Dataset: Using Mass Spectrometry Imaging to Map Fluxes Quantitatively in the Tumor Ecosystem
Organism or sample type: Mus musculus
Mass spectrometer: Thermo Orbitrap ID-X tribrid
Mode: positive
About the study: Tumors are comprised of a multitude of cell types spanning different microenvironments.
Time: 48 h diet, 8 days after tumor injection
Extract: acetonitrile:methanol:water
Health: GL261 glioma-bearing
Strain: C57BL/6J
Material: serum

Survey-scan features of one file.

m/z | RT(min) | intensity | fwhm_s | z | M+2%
566.846 | 8.42 | 5.8e3 | 26 | - | -
253.180 | 8.42 | 5.2e3 | 22 | - | -
299.004 | 8.46 | 3.0e4 | 43 | - | -
127.075 | 8.46 | 8.5e3 | 320 | - | -
123.102 | 8.46 | 4.9e3 | 28 | - | -
392.915 | 8.49 | 1.7e4 | 34 | - | -
198.185 | 8.49 | 7.0e3 | 368 | - | -
334.186 | 8.49 | 6.1e3 | 109 | - | -
422.873 | 8.49 | 5.1e3 | 11 | - | -
704.863 | 8.53 | 1.7e5 | 59 | - | -
728.809 | 8.53 | 6.1e4 | 132 | 1 | -
880.827 | 8.53 | 4.8e4 | 50 | - | -
255.945 | 8.53 | 2.5e4 | 132 | - | -
133.063 | 8.53 | 1.3e4 | 100 | - | -
171.102 | 8.53 | 1.2e4 | 353 | - | -
706.867 | 8.53 | 1.1e4 | 41 | - | -
176.967 | 8.57 | 5.8e4 | 24 | - | -
122.093 | 8.57 | 1.6e4 | 11 | - | -
144.979 | 8.57 | 1.1e4 | 59 | - | -
151.075 | 8.57 | 7.2e3 | 39 | - | -
167.118 | 8.57 | 6.3e3 | 41 | - | -
185.117 | 8.57 | 6.0e3 | 85 | - | -
193.143 | 8.57 | 5.7e3 | 26 | - | -
167.143 | 8.57 | 5.0e3 | 15 | - | -
210.061 | 8.60 | 7.5e3 | 9 | - | -
211.064 | 8.60 | 6.9e3 | 9 | - | -
147.117 | 8.60 | 5.8e3 | 43 | - | -
126.091 | 8.64 | 3.1e4 | 17 | - | -
143.118 | 8.64 | 2.1e4 | 24 | - | -
197.117 | 8.64 | 8.0e3 | 48 | - | -
135.080 | 8.64 | 7.2e3 | 74 | - | -
74.097 | 8.64 | 7.0e3 | 32 | - | -
226.144 | 8.64 | 5.5e3 | 20 | - | -
108.056 | 8.64 | 5.3e3 | 13 | - | -
136.087 | 8.64 | 4.1e3 | 15 | - | -
168.102 | 8.67 | 6.6e3 | 34 | - | -
107.049 | 8.67 | 4.9e3 | 15 | - | -
75.100 | 8.71 | 1.1e4 | 122 | - | -
179.118 | 8.71 | 6.0e3 | 37 | - | -
198.112 | 8.75 | 6.6e3 | 42 | - | -
147.076 | 8.75 | 5.9e3 | 50 | - | -
277.199 | 8.75 | 5.8e3 | 37 | - | -
663.454 | 8.75 | 5.0e3 | 52 | - | -
121.065 | 8.75 | 4.9e3 | 24 | - | -
352.951 | 8.78 | 1.1e4 | 41 | - | -
158.081 | 8.78 | 5.5e3 | 57 | - | -
101.107 | 8.82 | 6.4e4 | 116 | - | -
119.117 | 8.82 | 7.5e3 | 13 | - | -
133.086 | 8.82 | 6.4e3 | 31 | - | -
422.873 | 8.82 | 5.7e3 | 18 | - | -
119.069 | 8.82 | 5.6e3 | 55 | - | -
236.950 | 8.82 | 5.6e3 | 26 | - | -
253.180 | 8.82 | 5.4e3 | 22 | - | -
210.112 | 8.82 | 5.2e3 | 15 | - | -
251.122 | 8.82 | 4.6e3 | 11 | - | -
124.041 | 8.82 | 4.2e3 | 15 | - | -
629.838 | 8.86 | 6.9e3 | 42 | - | -
217.998 | 8.86 | 6.2e3 | 24 | - | -
246.206 | 8.86 | 5.4e3 | 35 | - | -
165.114 | 8.86 | 5.1e3 | 13 | - | -
411.918 | 8.89 | 2.5e4 | 183 | - | -
352.924 | 8.89 | 1.4e4 | 33 | - | -
404.207 | 8.89 | 8.9e3 | 335 | - | -
552.857 | 8.89 | 7.4e3 | 18 | - | -
157.028 | 8.89 | 6.6e3 | 56 | - | -
153.066 | 8.89 | 6.5e3 | 46 | - | -
202.968 | 8.89 | 5.6e3 | 52 | - | -
121.076 | 8.89 | 5.3e3 | 15 | - | -
239.164 | 8.89 | 4.7e3 | 24 | - | -
177.127 | 8.97 | 7.9e3 | 37 | - | -
277.180 | 8.97 | 6.9e3 | 87 | - | -
134.091 | 8.97 | 6.5e3 | 39 | - | -
211.169 | 8.97 | 5.3e3 | 42 | - | -
117.066 | 8.97 | 5.2e3 | 26 | - | -
108.056 | 8.97 | 4.9e3 | 18 | - | -
155.118 | 9.00 | 6.5e3 | 125 | - | -
168.102 | 9.00 | 6.2e3 | 135 | - | -
122.102 | 9.00 | 6.0e3 | 13 | - | -
119.060 | 9.00 | 4.6e3 | 24 | - | -
552.845 | 9.04 | 9.9e4 | 181 | 1 | -
169.072 | 9.04 | 6.8e3 | 40 | - | -
85.065 | 9.04 | 6.4e3 | 26 | - | -
132.081 | 9.04 | 5.7e3 | 18 | - | -
157.086 | 9.04 | 5.1e3 | 24 | - | -
394.891 | 9.08 | 1.2e5 | 181 | 1 | -
176.976 | 9.08 | 4.3e4 | 144 | - | -
176.979 | 9.08 | 1.4e4 | 48 | - | -
178.950 | 9.08 | 1.3e4 | 70 | - | -
354.915 | 9.08 | 1.2e4 | 64 | - | -
314.915 | 9.08 | 1.1e4 | 155 | - | -
456.850 | 9.08 | 8.8e3 | 15 | - | -
115.095 | 9.08 | 6.9e3 | 206 | - | -
237.937 | 9.08 | 6.8e3 | 55 | - | -
173.129 | 9.08 | 5.9e3 | 37 | - | -
184.133 | 9.08 | 5.7e3 | 33 | - | -
137.107 | 9.08 | 5.4e3 | 13 | - | -
614.772 | 9.11 | 3.6e4 | 13 | 1 | 39
321.913 | 9.11 | 3.3e4 | 31 | - | -
618.774 | 9.11 | 1.4e4 | 13 | - | -
206.152 | 9.11 | 1.3e4 | 26 | - | -
88.113 | 9.11 | 1.1e4 | 50 | - | -
339.923 | 9.11 | 9.9e3 | 24 | - | -
141.113 | 9.11 | 9.0e3 | 381 | - | -
631.799 | 9.11 | 6.3e3 | 13 | - | -
100.039 | 9.11 | 5.9e3 | 57 | - | -
193.159 | 9.11 | 5.3e3 | 31 | - | -
157.170 | 9.11 | 4.7e3 | 18 | - | -
258.917 | 9.15 | 2.0e4 | 20 | - | -
352.948 | 9.15 | 9.2e3 | 11 | - | -
220.133 | 9.15 | 7.2e3 | 121 | - | -
112.039 | 9.15 | 7.1e3 | 164 | - | -
218.211 | 9.15 | 6.5e3 | 18 | - | -
208.133 | 9.15 | 6.4e3 | 22 | - | -
275.943 | 9.15 | 5.6e3 | 13 | - | -
304.300 | 9.15 | 4.6e3 | 11 | - | -
225.196 | 9.22 | 4.9e3 | 13 | - | -
672.728 | 9.22 | 4.7e3 | 13 | - | -
673.727 | 9.26 | 6.2e3 | 15 | - | -
107.049 | 9.30 | 5.6e3 | 31 | - | -
104.103 | 9.33 | 3.3e4 | 20 | - | -
414.862 | 9.33 | 2.4e4 | 146 | - | -
674.723 | 9.33 | 2.3e4 | 39 | 1 | -
72.044 | 9.33 | 9.7e3 | 88 | - | -
167.143 | 9.33 | 5.2e3 | 24 | - | -
574.827 | 9.37 | 3.6e4 | 153 | - | -
104.097 | 9.37 | 1.9e4 | 9 | - | -
149.931 | 9.37 | 7.2e3 | 102 | - | -
104.082 | 9.37 | 7.0e3 | 15 | - | -
104.110 | 9.41 | 9.9e4 | 15 | - | -
104.112 | 9.41 | 3.4e4 | 9 | - | -
104.101 | 9.41 | 2.5e4 | 13 | - | -
104.115 | 9.41 | 2.2e4 | 17 | - | -
104.117 | 9.41 | 2.0e4 | 22 | - | -
104.099 | 9.41 | 1.9e4 | 17 | - | -
104.114 | 9.41 | 1.7e4 | 20 | - | -
128.143 | 9.41 | 7.9e3 | 142 | - | -
400.306 | 9.41 | 6.8e3 | 42 | - | -
612.811 | 9.44 | 1.4e4 | 66 | - | -
85.065 | 9.44 | 4.9e3 | 26 | - | -
190.123 | 9.44 | 4.9e3 | 26 | - | -
104.111 | 9.48 | 4.4e4 | 13 | - | -
104.112 | 9.48 | 3.2e4 | 20 | - | -
104.113 | 9.48 | 2.8e4 | 13 | - | -
104.092 | 9.48 | 1.7e4 | 9 | - | -
104.095 | 9.48 | 1.5e4 | 24 | - | -
96.081 | 9.48 | 7.8e3 | 242 | - | -
104.043 | 9.48 | 6.9e3 | 22 | - | -
212.128 | 9.48 | 6.1e3 | 87 | - | -
750.791 | 9.51 | 2.5e4 | 123 | - | -
770.765 | 9.51 | 1.7e4 | 90 | - | -
173.409 | 9.51 | 1.6e4 | 33 | - | -
748.827 | 9.51 | 1.4e4 | 77 | - | -
89.071 | 9.51 | 1.3e4 | 97 | - | -
107.086 | 9.51 | 1.1e4 | 232 | - | -
153.102 | 9.51 | 9.6e3 | 300 | - | -
147.931 | 9.51 | 8.8e3 | 153 | - | -
634.793 | 9.51 | 8.7e3 | 84 | - | -
140.082 | 9.51 | 7.9e3 | 306 | - | -
149.132 | 9.51 | 6.8e3 | 130 | - | -
729.810 | 9.51 | 6.3e3 | 75 | - | -
176.107 | 9.51 | 5.4e3 | 17 | - | -
136.087 | 9.51 | 4.6e3 | 24 | - | -
104.119 | 9.55 | 1.1e4 | 22 | - | -
104.087 | 9.55 | 8.9e3 | 17 | - | -
82.048 | 9.55 | 7.4e3 | 146 | - | -
190.126 | 9.55 | 7.2e3 | 212 | - | -
117.066 | 9.55 | 5.2e3 | 29 | - | -
726.845 | 9.59 | 4.6e4 | 134 | - | -
393.907 | 9.59 | 1.9e4 | 145 | - | -
390.891 | 9.59 | 8.2e3 | 148 | - | -
251.185 | 9.59 | 7.7e3 | 193 | - | -
209.103 | 9.59 | 6.8e3 | 67 | - | -
792.747 | 9.59 | 6.8e3 | 71 | - | -
395.891 | 9.59 | 6.1e3 | 18 | - | -
155.070 | 9.59 | 5.7e3 | 22 | - | -
126.103 | 9.62 | 1.8e5 | 20 | 1 | -
352.948 | 9.62 | 1.1e4 | 24 | - | -
187.108 | 9.62 | 9.5e3 | 20 | - | -
97.005 | 9.62 | 7.2e3 | 60 | - | -
246.243 | 9.66 | 5.0e3 | 40 | - | -
122.071 | 9.70 | 1.8e4 | 33 | - | -
144.979 | 9.70 | 9.8e3 | 24 | - | -
352.922 | 9.70 | 9.8e3 | 89 | - | -
193.097 | 9.70 | 7.1e3 | 31 | - | -
400.306 | 9.70 | 6.8e3 | 24 | - | -
198.112 | 9.70 | 6.8e3 | 89 | - | -
148.087 | 9.70 | 6.5e3 | 64 | - | -
182.154 | 9.70 | 6.4e3 | 20 | - | -
290.160 | 9.70 | 6.4e3 | 60 | - | -
238.935 | 9.70 | 5.7e3 | 47 | - | -
184.133 | 9.70 | 4.7e3 | 29 | - | -
181.097 | 9.70 | 4.0e3 | 13 | - | -
175.144 | 9.73 | 3.2e4 | 15 | - | -
265.112 | 9.73 | 1.5e4 | 22 | - | -
176.979 | 9.73 | 1.1e4 | 136 | - | -
144.048 | 9.73 | 9.0e3 | 26 | - | -
158.962 | 9.73 | 8.6e3 | 20 | - | -
99.080 | 9.73 | 6.8e3 | 118 | - | -
416.215 | 9.73 | 6.7e3 | 107 | - | -
108.056 | 9.73 | 6.4e3 | 42 | - | -
208.133 | 9.73 | 5.6e3 | 20 | - | -
121.076 | 9.73 | 5.3e3 | 20 | - | -
134.118 | 9.81 | 5.8e4 | 31 | - | -
202.040 | 9.81 | 6.8e3 | 44 | - | -
132.077 | 9.81 | 6.5e3 | 33 | - | -
405.847 | 9.81 | 5.7e3 | 22 | - | -
133.105 | 9.81 | 4.6e3 | 9 | - | -
166.107 | 9.84 | 5.3e3 | 107 | - | -
162.112 | 9.88 | 2.5e4 | 58 | - | -
454.858 | 9.88 | 1.4e4 | 153 | - | -
139.112 | 9.88 | 7.6e3 | 232 | - | -
629.838 | 9.88 | 6.7e3 | 33 | - | -
125.038 | 9.88 | 5.4e3 | 18 | - | -
174.077 | 9.88 | 5.1e3 | 20 | - | -
215.128 | 9.88 | 4.4e3 | 16 | - | -
254.948 | 9.92 | 4.0e4 | 189 | - | -
154.061 | 9.92 | 9.8e3 | 392 | - | -
401.879 | 9.92 | 8.6e3 | 18 | - | -
80.024 | 9.92 | 4.6e3 | 11 | - | -
130.050 | 9.92 | 4.4e3 | 22 | - | -
176.967 | 9.95 | 3.5e4 | 73 | - | -
144.979 | 9.95 | 9.3e3 | 29 | - | -
369.962 | 9.95 | 5.5e3 | 56 | - | -
104.037 | 9.99 | 2.6e4 | 125 | - | -
357.250 | 9.99 | 8.3e3 | 16 | - | -
117.102 | 9.99 | 7.0e3 | 71 | - | -
693.738 | 9.99 | 5.4e3 | 20 | - | -
133.076 | 9.99 | 4.5e3 | 31 | - | -
137.107 | 9.99 | 4.4e3 | 40 | - | -
676.712 | 10.03 | 2.1e4 | 29 | - | -
179.128 | 10.03 | 7.9e3 | 18 | - | -
91.095 | 10.03 | 7.6e3 | 348 | - | -
656.753 | 10.03 | 5.9e3 | 58 | - | -
566.846 | 10.03 | 5.2e3 | 27 | - | -
204.123 | 10.03 | 5.1e3 | 20 | - | -
142.123 | 10.03 | 4.8e3 | 42 | - | -
174.113 | 10.03 | 4.0e3 | 25 | - | -
159.157 | 10.07 | 6.9e3 | 243 | - | -
165.113 | 10.10 | 5.4e3 | 49 | - | -
87.044 | 10.10 | 5.2e3 | 62 | - | -
155.070 | 10.10 | 5.2e3 | 42 | - | -
164.128 | 10.14 | 7.1e4 | 38 | - | -
236.909 | 10.14 | 4.9e3 | 29 | - | -
175.148 | 10.14 | 4.2e3 | 22 | - | -
189.160 | 10.18 | 1.6e5 | 16 | 1 | -
170.056 | 10.18 | 1.5e4 | 411 | - | -
168.077 | 10.18 | 8.1e3 | 65 | - | -
149.096 | 10.18 | 7.1e3 | 105 | - | -
157.028 | 10.18 | 6.9e3 | 104 | - | -
234.149 | 10.18 | 6.3e3 | 113 | - | -
240.142 | 10.18 | 6.0e3 | 98 | - | -
259.975 | 10.18 | 6.0e3 | 102 | - | -
212.164 | 10.18 | 5.8e3 | 38 | - | -
218.211 | 10.18 | 5.7e3 | 31 | - | -
220.133 | 10.18 | 5.7e3 | 102 | - | -
146.984 | 10.18 | 5.2e3 | 13 | - | -
169.122 | 10.18 | 5.0e3 | 33 | - | -
135.117 | 10.18 | 4.8e3 | 18 | - | -
253.180 | 10.18 | 4.8e3 | 16 | - | -
258.978 | 10.18 | 4.7e3 | 22 | - | -
550.881 | 10.22 | 8.3e4 | 176 | - | -
147.092 | 10.22 | 5.2e3 | 25 | - | -
244.191 | 10.22 | 4.9e3 | 56 | - | -
237.938 | 10.25 | 7.5e3 | 60 | - | -
772.772 | 10.25 | 6.8e3 | 88 | - | -
388.184 | 10.25 | 5.5e3 | 105 | - | -
242.917 | 10.25 | 5.0e3 | 27 | - | -
212.128 | 10.25 | 4.8e3 | 38 | - | -
76.076 | 10.29 | 2.0e4 | 73 | - | -
106.065 | 10.29 | 8.3e3 | 191 | - | -
352.948 | 10.29 | 8.1e3 | 13 | - | -
239.128 | 10.29 | 5.2e3 | 45 | - | -
572.850 | 10.29 | 5.1e3 | 16 | - | -
215.175 | 10.29 | 5.0e3 | 34 | - | -
157.086 | 10.29 | 5.0e3 | 62 | - | -
673.779 | 10.33 | 6.8e3 | 85 | - | -
128.107 | 10.33 | 6.3e3 | 102 | - | -
170.129 | 10.33 | 4.8e3 | 20 | - | -
146.983 | 10.37 | 5.3e3 | 20 | - | -
215.128 | 10.37 | 4.7e3 | 13 | - | -
167.074 | 10.40 | 2.7e4 | 16 | - | -
116.107 | 10.40 | 6.5e3 | 98 | - | -
125.082 | 10.40 | 5.3e3 | 56 | - | -
191.139 | 10.44 | 3.4e4 | 16 | - | -
714.681 | 10.44 | 3.0e4 | 16 | 1 | -
713.685 | 10.44 | 1.3e4 | 11 | - | -
712.686 | 10.44 | 8.6e3 | 11 | - | -
318.300 | 10.44 | 4.4e3 | 29 | - | -
108.056 | 10.48 | 4.8e3 | 73 | - | -
705.665 | 10.51 | 2.7e4 | 20 | 1 | -
722.692 | 10.51 | 1.2e4 | 18 | - | -
73.076 | 10.51 | 1.2e4 | 34 | - | -
145.097 | 10.51 | 8.6e3 | 129 | - | -
136.087 | 10.51 | 5.7e3 | 45 | - | -
132.081 | 10.51 | 5.7e3 | 71 | - | -
703.670 | 10.55 | 8.8e3 | 18 | - | -
704.669 | 10.55 | 8.3e3 | 11 | - | -
147.065 | 10.55 | 7.3e3 | 100 | - | -
133.105 | 10.55 | 5.0e3 | 34 | - | -
211.169 | 10.55 | 4.7e3 | 25 | - | -
257.933 | 10.59 | 4.9e4 | 13 | - | -
200.139 | 10.59 | 4.3e4 | 42 | 1 | -
485.025 | 10.59 | 3.5e4 | 18 | - | -
331.043 | 10.59 | 1.3e4 | 16 | - | -
682.971 | 10.59 | 1.1e4 | 18 | - | -
137.111 | 10.59 | 1.1e4 | 13 | - | -
526.981 | 10.59 | 8.5e3 | 11 | - | -
206.154 | 10.59 | 6.6e3 | 85 | - | -
269.211 | 10.59 | 4.5e3 | 18 | - | -
576.410 | 10.59 | 4.0e3 | 16 | - | -
70.065 | 10.63 | 1.2e5 | 16 | 1 | 7
136.107 | 10.63 | 2.2e4 | 13 | - | -
660.989 | 10.63 | 2.1e4 | 16 | - | -
507.007 | 10.63 | 1.9e4 | 16 | - | -
119.081 | 10.63 | 1.9e4 | 13 | - | -
309.061 | 10.63 | 1.6e4 | 16 | - | -
836.953 | 10.63 | 1.1e4 | 16 | - | -
684.935 | 10.63 | 1.1e4 | 16 | - | -
120.084 | 10.63 | 1.0e4 | 9 | - | -
209.165 | 10.63 | 7.0e3 | 85 | - | -
167.081 | 10.63 | 6.9e3 | 123 | - | -
100.039 | 10.63 | 5.8e3 | 214 | - | -
860.898 | 10.63 | 5.3e3 | 11 | - | -
528.989 | 10.63 | 5.2e3 | 11 | - | -
152.092 | 10.66 | 1.2e4 | 22 | - | -
399.347 | 10.66 | 6.1e3 | 203 | - | -
170.140 | 10.66 | 4.9e3 | 31 | - | -
173.081 | 10.66 | 4.9e3 | 24 | - | -
215.175 | 10.66 | 4.8e3 | 40 | - | -
251.122 | 10.66 | 4.4e3 | 11 | - | -
102.055 | 10.70 | 1.6e4 | 145 | - | -
147.931 | 10.70 | 7.9e3 | 241 | - | -
283.175 | 10.70 | 6.2e3 | 176 | - | -
246.206 | 10.70 | 5.5e3 | 29 | - | -
80.024 | 10.70 | 5.4e3 | 33 | - | -
187.144 | 10.70 | 4.4e3 | 40 | - | -
176.967 | 10.74 | 3.2e4 | 73 | - | -
188.139 | 10.74 | 1.6e4 | 16 | - | -
73.076 | 10.74 | 1.3e4 | 47 | - | -
144.979 | 10.74 | 1.0e4 | 27 | - | -
121.065 | 10.74 | 6.4e3 | 69 | - | -
146.977 | 10.74 | 4.8e3 | 36 | - | -
98.096 | 10.77 | 8.8e3 | 254 | - | -
83.086 | 10.77 | 8.5e3 | 147 | - | -
72.044 | 10.77 | 5.4e3 | 13 | - | -
190.051 | 10.77 | 5.3e3 | 58 | - | -
161.128 | 10.81 | 9.0e4 | 13 | - | -
246.181 | 10.81 | 2.6e4 | 16 | - | -
189.135 | 10.81 | 2.6e4 | 18 | - | -
159.124 | 10.85 | 1.2e4 | 40 | - | -
352.948 | 10.85 | 7.5e3 | 33 | - | -
119.060 | 10.85 | 6.4e3 | 109 | - | -
369.962 | 10.85 | 5.3e3 | 20 | - | -
219.138 | 10.85 | 5.3e3 | 65 | - | -
149.931 | 10.88 | 7.4e3 | 87 | - | -
149.133 | 10.88 | 5.3e3 | 40 | - | -
412.873 | 10.92 | 5.8e3 | 76 | - | -
225.196 | 10.92 | 4.3e3 | 22 | - | -
418.881 | 10.96 | 6.8e3 | 87 | - | -
177.127 | 10.96 | 4.8e3 | 33 | - | -
167.118 | 10.96 | 4.5e3 | 16 | - | -
176.107 | 10.96 | 4.4e3 | 18 | - | -
123.055 | 11.00 | 1.6e5 | 254 | - | -
337.899 | 11.00 | 2.9e4 | 13 | - | -
176.967 | 11.00 | 2.6e4 | 29 | - | -
164.007 | 11.00 | 6.9e3 | 94 | - | -
173.129 | 11.00 | 6.8e3 | 248 | - | -
792.747 | 11.00 | 6.3e3 | 22 | - | -
121.065 | 11.00 | 5.7e3 | 20 | - | -
81.053 | 11.00 | 5.1e3 | 25 | - | -
146.984 | 11.00 | 5.0e3 | 49 | - | -
130.050 | 11.00 | 4.8e3 | 20 | - | -
151.075 | 11.00 | 4.8e3 | 18 | - | -
374.917 | 11.03 | 1.4e5 | 185 | - | -
220.935 | 11.03 | 4.9e4 | 105 | - | -
416.873 | 11.03 | 4.4e4 | 153 | - | -
396.899 | 11.03 | 3.9e4 | 118 | - | -
276.930 | 11.03 | 2.4e4 | 104 | - | -
438.855 | 11.03 | 1.1e4 | 118 | - | -
396.887 | 11.03 | 1.0e4 | 115 | - | -
772.772 | 11.03 | 6.9e3 | 38 | - | -
202.924 | 11.03 | 6.0e3 | 16 | - | -
574.839 | 11.03 | 5.4e3 | 22 | - | -
125.038 | 11.03 | 5.4e3 | 60 | - | -
251.122 | 11.03 | 5.4e3 | 58 | - | -
572.850 | 11.03 | 5.0e3 | 27 | - | -
572.863 | 11.07 | 2.4e4 | 131 | - | -
173.117 | 11.07 | 7.0e3 | 252 | - | -
242.917 | 11.07 | 6.8e3 | 31 | - | -
634.793 | 11.07 | 6.6e3 | 20 | - | -
193.159 | 11.07 | 6.1e3 | 36 | - | -
237.937 | 11.07 | 6.0e3 | 33 | - | -
179.118 | 11.07 | 5.0e3 | 69 | - | -
273.955 | 11.07 | 4.4e3 | 16 | - | -
175.148 | 11.07 | 4.0e3 | 22 | - | -
596.809 | 11.11 | 9.9e3 | 135 | - | -
398.875 | 11.11 | 7.1e3 | 83 | - | -
566.846 | 11.11 | 5.3e3 | 27 | - | -
97.005 | 11.11 | 5.2e3 | 29 | - | -
212.128 | 11.11 | 4.4e3 | 25 | - | -
